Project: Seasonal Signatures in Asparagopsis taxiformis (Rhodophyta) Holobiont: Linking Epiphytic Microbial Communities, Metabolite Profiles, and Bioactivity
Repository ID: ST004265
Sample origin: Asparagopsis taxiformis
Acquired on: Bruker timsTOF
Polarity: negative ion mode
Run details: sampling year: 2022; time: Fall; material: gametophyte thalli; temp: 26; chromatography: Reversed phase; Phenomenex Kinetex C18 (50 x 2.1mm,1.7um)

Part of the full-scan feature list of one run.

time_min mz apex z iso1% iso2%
8.43 784.885 3.0e3 - - -
8.43 738.906 2.3e3 - - -
8.43 303.233 2.2e3 - - -
8.43 806.974 2.0e3 - - -
8.43 774.882 1.9e3 - - -
8.46 820.992 2.5e3 - - -
8.46 744.939 2.4e3 - - -
8.46 710.962 2.3e3 - - -
8.46 708.961 1.8e3 - - -
8.46 954.776 1.6e3 - - -
8.49 672.985 2.8e3 - - -
8.49 890.819 1.9e3 - - -
8.49 511.328 1.8e3 - - -
8.49 952.776 1.7e3 - - -
8.52 1000.763 3.5e3 - - -
8.52 827.918 3.3e3 1 45 -
8.52 893.836 3.2e3 - - -
8.52 848.843 2.3e3 - - -
8.52 778.952 2.0e3 - - -
8.52 805.894 1.6e3 - - -
8.55 624.965 3.3e3 - - -
8.55 626.963 2.4e3 - - -
8.55 798.860 1.8e3 - - -
8.55 762.940 1.8e3 - - -
8.55 724.891 1.6e3 - - -
8.55 660.941 1.6e3 - - -
8.55 796.858 1.6e3 - - -
8.55 753.916 1.2e3 - - -
8.58 698.967 2.2e3 - - -
8.58 700.966 2.1e3 - - -
8.58 736.943 2.1e3 - - -
8.58 513.110 1.8e3 - - -
8.58 547.089 1.7e3 - - -
8.58 662.937 1.7e3 - - -
8.58 776.957 1.6e3 - - -
8.58 674.984 1.6e3 - - -
8.58 172.958 1.3e3 - - -
8.61 271.228 2.0e3 - - -
8.61 812.841 1.4e3 - - -
8.61 526.347 1.1e3 - - -
8.63 508.857 3.9e3 - - -
8.63 896.800 2.0e3 - - -
8.66 509.599 3.8e3 - - -
8.66 790.832 2.4e3 - - -
8.66 224.824 2.2e3 - - -
8.66 535.026 1.9e3 - - -
8.68 862.824 1.9e3 - - -
8.71 894.769 4.1e3 - - -
8.71 525.344 3.0e3 - - -
8.71 772.885 3.0e3 - - -
8.71 896.766 2.7e3 - - -
8.71 736.908 1.9e3 - - -
8.71 136.878 1.3e3 - - -
8.71 820.860 1.3e3 - - -
8.74 912.825 1.2e3 - - -
8.76 641.039 3.1e3 - - -
8.76 605.064 2.7e3 - - -
8.76 222.826 2.2e3 - - -
8.76 365.219 2.2e3 - - -
8.76 637.009 1.9e3 - - -
8.76 605.037 1.4e3 - - -
8.79 341.270 3.5e3 - - -
8.79 522.383 2.2e3 - - -
8.79 481.333 1.9e3 - - -
8.81 712.973 2.1e3 - - -
8.84 710.973 2.5e3 - - -
8.84 762.985 2.3e3 - - -
8.84 465.225 2.2e3 - - -
8.84 368.318 2.1e3 - - -
8.84 798.961 2.1e3 - - -
8.84 750.883 2.0e3 - - -
8.84 682.958 1.9e3 - - -
8.84 958.820 1.9e3 - - -
8.84 680.959 1.6e3 - - -
8.84 748.881 1.2e3 - - -
8.86 457.332 4.2e3 - - -
8.86 429.339 3.6e3 - - -
8.86 756.924 3.3e3 - - -
8.86 429.248 3.2e3 - - -
8.86 778.899 3.1e3 - - -
8.86 814.875 2.7e3 - - -
8.86 858.826 2.7e3 - - -
8.86 816.875 2.0e3 - - -
8.86 824.910 1.6e3 - - -
8.86 367.162 1.4e3 - - -
8.86 828.880 1.2e3 - - -
8.89 403.359 4.1e3 - - -
8.89 172.958 1.6e3 - - -
8.89 916.783 1.3e3 - - -
8.91 810.871 2.2e3 - - -
8.91 758.917 2.2e3 - - -
8.91 116.973 1.7e3 - - -
8.91 830.908 1.7e3 - - -
8.91 513.127 1.5e3 - - -
8.91 884.870 1.5e3 - - -
8.91 780.901 1.4e3 - - -
8.91 796.929 1.3e3 - - -
8.91 870.847 1.2e3 - - -
8.94 337.236 4.1e3 - - -
8.94 295.226 4.0e3 - - -
8.94 812.940 3.8e3 - - -
8.94 561.438 3.8e3 - - -
8.94 894.847 3.4e3 - - -
8.94 788.966 3.2e3 - - -
8.94 254.249 2.9e3 - - -
8.94 626.980 2.6e3 - - -
8.94 313.192 2.4e3 - - -
8.94 405.127 2.4e3 - - -
8.94 874.863 2.4e3 - - -
8.94 664.954 2.2e3 - - -
8.94 730.629 2.0e3 - - -
8.94 662.957 2.0e3 - - -
8.94 628.979 1.8e3 - - -
8.94 808.871 1.8e3 - - -
8.97 826.953 3.0e3 - - -
8.97 962.770 2.6e3 - - -
8.97 848.859 2.3e3 - - -
8.97 794.929 2.2e3 - - -
8.97 305.249 1.5e3 - - -
8.97 710.941 1.2e3 - - -
9.00 964.768 2.9e3 - - -
9.00 708.945 2.8e3 - - -
9.00 706.945 2.8e3 - - -
9.00 488.257 2.5e3 - - -
9.00 670.970 2.4e3 - - -
9.00 355.323 1.7e3 - - -
9.00 876.847 1.6e3 - - -
9.00 838.880 1.5e3 - - -
9.03 750.896 3.1e3 - - -
9.03 674.996 2.1e3 - - -
9.03 672.970 2.0e3 - - -
9.03 796.845 1.8e3 - - -
9.03 612.272 1.7e3 - - -
9.03 840.878 1.6e3 - - -
9.03 676.999 1.5e3 - - -
9.06 762.919 2.5e3 - - -
9.06 425.185 1.8e3 - - -
9.10 720.948 3.6e3 - - -
9.10 836.856 3.6e3 - - -
9.10 834.857 3.3e3 - - -
9.10 844.889 2.9e3 - - -
9.10 684.972 2.6e3 - - -
9.10 760.925 2.5e3 - - -
9.10 411.170 2.5e3 - - -
9.10 932.871 2.5e3 - - -
9.10 489.268 1.9e3 - - -
9.10 448.243 1.5e3 - - -
9.10 154.948 1.4e3 - - -
9.10 525.211 1.4e3 - - -
9.10 838.858 1.4e3 - - -
9.10 545.073 1.2e3 - - -
9.13 922.843 4.3e3 - - -
9.13 264.161 3.6e3 - - -
9.13 667.020 3.2e3 - - -
9.13 682.974 2.4e3 - - -
9.13 748.927 2.3e3 - - -
9.13 858.903 2.0e3 - - -
9.13 468.234 1.9e3 - - -
9.13 924.840 1.9e3 - - -
9.13 477.359 1.9e3 - - -
9.13 127.143 1.6e3 - - -
9.13 702.938 1.6e3 - - -
9.13 946.888 1.6e3 - - -
9.13 792.956 1.6e3 - - -
9.13 681.035 1.5e3 - - -
9.16 906.848 4.0e3 - - -
9.16 878.806 3.9e3 - - -
9.16 888.837 3.2e3 - - -
9.16 882.803 3.0e3 - - -
9.16 902.853 3.0e3 - - -
9.16 874.842 2.5e3 - - -
9.16 860.860 2.2e3 - - -
9.16 690.951 2.2e3 - - -
9.16 525.128 2.0e3 - - -
9.19 904.850 2.9e3 - - -
9.19 838.958 2.9e3 - - -
9.19 573.230 2.0e3 - - -
9.19 794.845 1.5e3 - - -
9.19 127.187 1.5e3 - - -
9.19 908.820 1.4e3 - - -
9.19 127.272 1.4e3 - - -
9.19 127.360 1.2e3 - - -
9.22 774.873 3.6e3 - - -
9.22 756.874 2.5e3 - - -
9.22 469.236 2.0e3 - - -
9.22 738.955 1.6e3 - - -
9.22 127.210 1.4e3 - - -
9.22 776.871 1.4e3 - - -
9.22 127.167 1.3e3 - - -
9.22 726.928 1.3e3 - - -
9.25 858.867 3.5e3 - - -
9.25 790.981 2.8e3 - - -
9.25 692.949 2.2e3 - - -
9.25 816.825 1.5e3 - - -
9.25 972.742 1.5e3 - - -
9.25 127.252 1.3e3 - - -
9.25 127.041 1.2e3 - - -
9.25 127.323 1.1e3 - - -
9.28 1018.729 3.7e3 - - -
9.28 637.009 3.6e3 - - -
9.28 930.789 2.4e3 - - -
9.28 780.851 2.1e3 - - -
9.28 127.243 2.0e3 - - -
9.28 127.226 1.7e3 - - -
9.28 798.916 1.7e3 - - -
9.28 127.214 1.4e3 - - -
9.28 127.153 1.4e3 - - -
9.28 127.311 1.4e3 - - -
9.28 127.195 1.3e3 - - -
9.28 127.396 1.3e3 - - -
9.28 127.352 1.2e3 - - -
9.28 127.261 1.1e3 - - -
9.32 845.886 4.4e3 - - -
9.32 716.933 4.1e3 - - -
9.32 244.788 4.1e3 - - -
9.32 567.053 3.3e3 - - -
9.32 832.888 3.3e3 - - -
9.32 599.545 3.3e3 - - -
9.32 847.881 3.0e3 1 47 -
9.32 565.055 2.9e3 - - -
9.32 796.920 2.8e3 - - -
9.32 533.073 2.6e3 - - -
9.32 900.825 2.3e3 - - -
9.32 720.934 1.9e3 - - -
9.32 826.860 1.8e3 - - -
9.32 173.914 1.7e3 - - -
9.32 127.236 1.7e3 - - -
9.32 127.139 1.4e3 - - -
9.32 127.181 1.3e3 - - -
9.32 127.301 1.3e3 - - -
9.32 127.266 1.3e3 - - -
9.32 127.082 1.3e3 - - -
9.32 756.905 1.2e3 - - -
9.35 307.265 3.9e3 - - -
9.35 914.794 2.1e3 - - -
9.35 876.793 2.0e3 - - -
9.35 456.271 1.9e3 - - -
9.35 611.003 1.5e3 - - -
9.35 127.125 1.4e3 - - -
9.38 536.296 2.4e3 - - -
9.38 678.278 1.9e3 - - -
9.38 345.283 1.5e3 - - -
9.38 288.739 1.3e3 - - -
9.38 703.333 1.3e3 - - -
9.41 553.370 3.2e3 - - -
9.41 754.908 3.2e3 - - -
9.41 299.027 2.7e3 - - -
9.41 826.847 1.7e3 - - -
9.41 238.912 1.7e3 - - -
9.41 620.286 1.5e3 - - -
9.41 470.289 1.3e3 - - -
9.41 600.548 1.3e3 - - -
9.41 284.742 1.1e3 - - -
9.44 575.027 2.6e3 - - -
9.44 752.910 1.8e3 - - -
9.44 573.028 1.7e3 - - -
9.44 577.041 1.7e3 - - -
9.44 555.390 1.5e3 - - -
9.47 555.133 4.3e3 - - -
9.47 563.164 4.0e3 - - -
9.47 286.740 2.3e3 - - -
9.47 764.929 2.0e3 - - -
9.47 734.962 1.6e3 - - -
9.47 200.837 1.6e3 - - -
9.47 325.010 1.5e3 - - -
9.47 732.963 1.5e3 - - -
9.50 654.302 3.8e3 - - -
9.50 669.035 2.6e3 - - -
9.50 664.796 1.8e3 - - -
9.50 662.798 1.7e3 - - -
9.53 297.279 3.5e3 - - -
9.53 634.280 2.8e3 - - -
9.53 447.237 2.5e3 - - -
9.53 800.897 2.1e3 - - -
9.53 411.258 1.8e3 - - -
9.57 625.028 2.6e3 - - -
9.57 940.810 2.6e3 - - -
9.57 648.249 2.4e3 - - -
9.57 846.902 2.3e3 - - -
9.57 304.266 2.2e3 - - -
9.57 555.850 1.8e3 - - -
9.57 942.807 1.8e3 - - -
9.57 702.952 1.7e3 - - -
9.57 396.393 1.6e3 - - -
9.57 704.955 1.4e3 - - -
9.57 244.828 1.4e3 - - -
9.57 894.815 1.4e3 - - -
9.57 449.248 1.3e3 - - -
9.60 528.269 2.3e3 - - -
9.60 591.431 2.2e3 - - -
9.60 769.486 1.7e3 - - -
9.60 798.934 1.4e3 - - -
9.63 818.925 3.4e3 - - -
9.63 782.948 3.4e3 - - -
9.63 846.846 3.2e3 - - -
9.63 774.889 3.0e3 - - -
9.63 826.957 2.9e3 - - -
9.63 740.911 2.4e3 - - -
9.63 776.882 2.2e3 - - -
9.63 772.889 1.6e3 - - -
9.63 221.155 1.6e3 - - -
9.66 736.913 3.9e3 - - -
9.66 411.291 3.1e3 - - -
9.66 844.849 2.4e3 - - -
9.66 944.763 2.2e3 - - -
9.69 625.560 3.9e3 1 49 -
9.69 946.759 2.2e3 - - -
9.69 519.311 2.0e3 - - -
9.72 653.429 2.7e3 - - -
9.75 236.916 4.3e3 - - -
9.75 892.835 4.1e3 - - -
9.75 828.835 3.1e3 - - -
9.75 826.838 2.3e3 - - -
9.75 894.832 1.7e3 - - -
9.75 127.203 1.4e3 - - -
9.75 127.211 1.4e3 - - -
9.79 788.897 4.4e3 - - -
9.79 846.920 3.8e3 - - -
9.79 415.322 3.2e3 - - -
9.79 808.909 3.1e3 - - -
9.79 912.815 3.0e3 - - -
9.79 600.332 3.0e3 - - -
9.79 809.908 3.0e3 - - -
9.79 748.911 2.3e3 - - -
9.79 864.839 2.1e3 - - -
9.79 586.317 1.9e3 - - -
9.79 866.830 1.7e3 - - -
9.82 654.289 2.6e3 - - -
9.82 471.275 1.5e3 - - -
9.85 634.277 4.2e3 1 38 -
9.85 639.234 3.2e3 - - -
9.85 569.866 1.9e3 - - -
9.85 326.271 1.6e3 - - -
9.85 164.879 1.2e3 - - -
9.85 127.197 1.1e3 - - -
9.88 648.249 3.9e3 - - -
9.88 508.264 3.8e3 - - -
9.88 503.318 2.7e3 - - -
9.88 543.096 2.3e3 - - -
9.88 532.248 1.9e3 - - -
9.88 858.833 1.9e3 - - -
9.88 563.249 1.9e3 - - -
9.91 940.811 3.7e3 - - -
9.91 836.875 3.3e3 - - -
9.91 435.297 2.5e3 - - -
9.91 545.094 2.0e3 - - -
9.91 878.825 2.0e3 - - -
9.91 616.287 1.7e3 - - -
9.91 816.849 1.6e3 - - -
9.91 671.007 1.5e3 - - -
9.91 860.798 1.5e3 - - -
9.91 127.215 1.3e3 - - -
9.91 212.076 1.2e3 - - -
9.94 789.574 3.5e3 - - -
9.94 924.575 2.8e3 - - -
9.94 942.807 2.4e3 - - -
9.94 656.299 2.1e3 - - -
9.94 701.978 2.0e3 - - -
9.94 766.893 2.0e3 - - -
9.94 476.339 2.0e3 - - -
9.94 915.599 1.9e3 - - -
9.94 638.980 1.8e3 - - -
9.94 365.343 1.7e3 - - -
9.97 463.344 3.7e3 - - -
9.97 383.354 2.6e3 - - -
9.97 421.281 2.5e3 - - -
9.97 862.798 2.2e3 - - -
9.97 640.978 1.7e3 - - -
9.97 720.904 1.6e3 - - -
9.97 864.792 1.5e3 - - -
9.97 540.272 1.5e3 - - -
10.00 788.873 2.0e3 - - -
10.00 667.308 2.0e3 - - -
10.00 482.305 1.6e3 - - -
10.00 775.558 1.5e3 - - -
10.04 752.895 4.0e3 - - -
10.04 842.824 3.5e3 - - -
10.04 397.332 3.3e3 - - -
10.04 882.777 3.0e3 - - -
10.04 560.279 2.8e3 - - -
10.04 920.788 2.4e3 - - -
10.04 918.789 2.3e3 - - -
10.04 702.911 2.0e3 - - -
10.04 864.850 1.8e3 - - -
10.04 790.578 1.7e3 - - -
10.04 664.343 1.7e3 - - -
10.04 669.605 1.5e3 - - -
10.04 325.010 1.4e3 - - -
10.07 392.312 4.0e3 - - -
10.07 656.976 3.2e3 - - -
10.07 620.297 1.9e3 - - -
10.07 244.933 1.6e3 - - -
10.07 649.302 1.4e3 - - -
10.07 703.309 1.4e3 - - -
10.10 1036.696 2.7e3 - - -
10.10 949.611 2.1e3 - - -
10.10 411.258 1.5e3 - - -
10.13 313.079 4.1e3 - - -
10.13 818.309 3.7e3 1 32 -
10.13 200.837 2.2e3 - - -
